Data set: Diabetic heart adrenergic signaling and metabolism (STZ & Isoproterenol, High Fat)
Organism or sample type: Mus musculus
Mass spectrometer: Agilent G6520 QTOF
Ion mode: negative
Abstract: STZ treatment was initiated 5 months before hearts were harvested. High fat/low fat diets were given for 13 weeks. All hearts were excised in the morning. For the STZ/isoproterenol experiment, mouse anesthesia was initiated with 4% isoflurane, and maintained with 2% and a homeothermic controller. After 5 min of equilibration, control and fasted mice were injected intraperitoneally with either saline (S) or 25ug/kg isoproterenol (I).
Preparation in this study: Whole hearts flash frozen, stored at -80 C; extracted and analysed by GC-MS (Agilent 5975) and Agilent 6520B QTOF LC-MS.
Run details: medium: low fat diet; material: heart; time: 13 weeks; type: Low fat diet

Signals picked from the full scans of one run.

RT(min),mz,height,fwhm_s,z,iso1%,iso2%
9.73,118.964,8.5e2,14,-,-,-
9.73,286.955,8.2e2,28,-,-,-
9.73,145.981,8.1e2,27,-,-,-
9.73,451.833,8.0e2,16,-,-,-
9.75,294.890,3.2e3,22,-,-,-
9.75,176.973,2.7e3,43,-,-,-
9.75,352.846,2.7e3,20,-,-,-
9.75,405.120,2.3e3,8,-,-,-
9.75,334.881,1.7e3,18,-,-,-
9.75,546.259,1.4e3,18,-,-,-
9.75,288.877,1.3e3,21,-,-,-
9.75,222.920,1.2e3,34,-,-,-
9.75,375.913,1.0e3,19,-,-,-
9.75,204.903,8.7e2,22,-,-,-
9.75,174.911,8.6e2,33,-,-,-
9.75,450.798,8.3e2,18,-,-,-
9.75,346.832,8.1e2,11,-,-,-
9.75,860.495,8.0e2,16,-,-,-
9.77,890.513,1.1e3,42,-,-,-
9.77,453.837,9.8e2,8,-,-,-
9.77,354.844,9.5e2,18,-,-,-
9.78,441.110,2.3e3,51,-,-,-
9.78,269.951,1.8e3,24,-,-,-
9.78,154.937,1.2e3,38,-,-,-
9.78,544.248,1.1e3,22,-,-,-
9.78,525.281,1.1e3,18,-,-,-
9.78,385.862,1.1e3,16,-,-,-
9.78,829.468,1.0e3,39,-,-,-
9.78,784.461,8.9e2,39,1,65,-
9.78,451.841,8.2e2,20,-,-,-
9.80,204.959,2.2e3,27,-,-,-
9.80,162.950,2.2e3,25,-,-,-
9.80,400.851,1.8e3,17,-,-,-
9.80,465.104,1.4e3,30,-,-,-
9.80,345.874,1.4e3,28,-,-,-
9.80,395.878,9.5e2,18,-,-,-
9.80,463.036,9.5e2,12,-,-,-
9.80,412.800,9.1e2,21,-,-,-
9.80,441.885,8.2e2,5,-,-,-
9.82,246.966,2.1e3,21,-,-,-
